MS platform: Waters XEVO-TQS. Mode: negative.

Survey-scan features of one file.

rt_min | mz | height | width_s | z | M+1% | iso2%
13.06 | 326.754 | 2.3e6 | 13 | - | - | -
13.06 | 337.060 | 2.1e6 | 34 | - | - | -
13.11 | 227.398 | 2.6e6 | 37 | - | - | -
13.11 | 206.079 | 2.3e6 | 29 | - | - | -
13.11 | 338.468 | 2.3e6 | 32 | - | - | -
13.11 | 269.074 | 2.0e6 | 13 | - | - | -
13.11 | 327.394 | 2.0e6 | 24 | - | - | -
13.11 | 253.133 | 2.0e6 | 29 | - | - | -
13.11 | 313.054 | 2.0e6 | 13 | - | - | -
13.11 | 226.950 | 1.8e6 | 37 | - | - | -
13.11 | 174.773 | 1.8e6 | 21 | - | - | -
13.15 | 478.979 | 3.7e6 | 16 | - | - | -
13.15 | 327.330 | 2.5e6 | 34 | - | - | -
13.15 | 281.109 | 2.4e6 | 66 | - | - | -
13.15 | 266.961 | 2.3e6 | 26 | - | - | -
13.15 | 269.010 | 2.1e6 | 26 | - | - | -
13.19 | 125.348 | 2.1e6 | 26 | - | - | -
13.19 | 180.215 | 2.0e6 | 124 | - | - | -
13.24 | 205.887 | 3.1e6 | 45 | - | - | -
13.24 | 180.279 | 2.5e6 | 32 | - | - | -
13.24 | 123.299 | 1.6e6 | 13 | - | - | -
13.28 | 326.690 | 2.3e6 | 53 | - | - | -
13.33 | 119.137 | 2.0e6 | 26 | - | - | -
13.33 | 337.124 | 1.7e6 | 21 | - | - | -
13.33 | 340.709 | 1.5e6 | 21 | - | - | -
13.37 | 61.451 | 3.3e6 | 26 | - | - | -
13.37 | 449.597 | 2.7e6 | 90 | - | - | -
13.37 | 158.960 | 2.3e6 | 34 | - | - | -
13.37 | 170.035 | 2.1e6 | 21 | - | - | -
13.37 | 157.167 | 1.7e6 | 34 | - | - | -
13.37 | 223.365 | 1.6e6 | 18 | - | - | -
13.41 | 212.865 | 4.9e6 | 11 | - | - | -
13.41 | 241.290 | 3.4e6 | 13 | - | - | -
13.41 | 160.944 | 2.7e6 | 26 | - | - | -
13.41 | 180.151 | 2.6e6 | 18 | - | - | -
13.41 | 341.093 | 2.5e6 | 16 | - | - | -
13.41 | 280.853 | 2.1e6 | 76 | - | - | -
13.41 | 213.121 | 2.0e6 | 24 | - | - | -
13.46 | 178.422 | 3.9e6 | 76 | - | - | -
13.46 | 281.237 | 2.4e6 | 24 | - | - | -
13.46 | 313.118 | 2.4e6 | 24 | - | - | -
13.46 | 312.862 | 2.1e6 | 24 | - | - | -
13.46 | 266.897 | 1.8e6 | 16 | - | - | -
13.46 | 161.072 | 1.7e6 | 21 | - | - | -
13.50 | 341.029 | 2.6e6 | 21 | - | - | -
13.50 | 223.685 | 2.3e6 | 32 | - | - | -
13.50 | 174.517 | 1.7e6 | 21 | - | - | -
13.50 | 227.142 | 1.4e6 | 29 | - | - | -
13.55 | 218.051 | 2.7e6 | 34 | - | - | -
13.55 | 477.635 | 2.6e6 | 34 | - | - | -
13.55 | 298.714 | 2.5e6 | 24 | - | - | -
13.55 | 174.837 | 2.3e6 | 40 | - | - | -
13.55 | 169.779 | 1.7e6 | 37 | - | - | -
13.59 | 253.069 | 3.4e6 | 45 | - | - | -
13.59 | 313.054 | 2.2e6 | 13 | - | - | -
13.59 | 174.901 | 2.0e6 | 69 | - | - | -
13.59 | 268.818 | 1.8e6 | 37 | - | - | -
13.63 | 179.831 | 2.7e6 | 140 | - | - | -
13.63 | 269.010 | 2.4e6 | 26 | - | - | -
13.63 | 312.990 | 2.3e6 | 50 | - | - | -
13.63 | 205.439 | 2.2e6 | 37 | - | - | -
13.63 | 269.266 | 2.1e6 | 13 | - | - | -
13.63 | 299.226 | 1.8e6 | 16 | - | - | -
13.68 | 95.000 | 2.1e6 | 34 | - | - | -
13.68 | 158.639 | 2.1e6 | 29 | - | - | -
13.72 | 175.093 | 2.9e6 | 16 | - | - | -
13.72 | 124.259 | 2.7e6 | 84 | - | - | -
13.72 | 326.626 | 2.2e6 | 74 | - | - | -
13.72 | 157.231 | 1.9e6 | 18 | - | - | -
13.72 | 227.078 | 1.8e6 | 34 | - | - | -
13.72 | 298.650 | 1.7e6 | 34 | - | - | -
13.76 | 281.365 | 2.6e6 | 21 | - | - | -
13.76 | 193.019 | 2.0e6 | 26 | - | - | -
13.76 | 156.783 | 1.7e6 | 13 | - | - | -
13.76 | 365.099 | 1.7e6 | 29 | - | - | -
13.81 | 217.475 | 2.5e6 | 26 | - | - | -
13.81 | 267.089 | 2.3e6 | 45 | - | - | -
13.85 | 134.887 | 3.1e6 | 24 | - | - | -
13.85 | 200.509 | 2.2e6 | 29 | - | - | -
13.85 | 174.773 | 2.2e6 | 26 | - | - | -
13.85 | 217.859 | 2.1e6 | 21 | - | - | -
13.90 | 169.651 | 2.4e6 | 29 | - | - | -
13.90 | 451.582 | 2.2e6 | 45 | - | - | -
13.90 | 174.709 | 1.9e6 | 90 | - | - | -
13.94 | 336.996 | 2.5e6 | 24 | - | - | -
13.94 | 324.449 | 1.7e6 | 16 | - | - | -
13.98 | 326.946 | 2.2e6 | 32 | - | - | -
14.03 | 252.941 | 2.6e6 | 82 | - | - | -
14.03 | 421.176 | 2.5e6 | 29 | - | - | -
14.03 | 241.034 | 2.2e6 | 32 | - | - | -
14.07 | 299.162 | 2.6e6 | 105 | - | - | -
14.07 | 134.631 | 2.6e6 | 53 | - | - | -
14.07 | 298.778 | 2.5e6 | 47 | - | - | -
14.07 | 327.138 | 2.1e6 | 26 | - | - | -
14.07 | 312.926 | 1.6e6 | 26 | - | - | -
14.12 | 281.237 | 2.7e6 | 18 | - | - | -
14.12 | 221.444 | 2.3e6 | 34 | - | - | -
14.12 | 205.311 | 1.9e6 | 24 | - | - | -
14.12 | 222.020 | 1.9e6 | 16 | - | - | -
14.12 | 281.301 | 1.8e6 | 21 | - | - | -
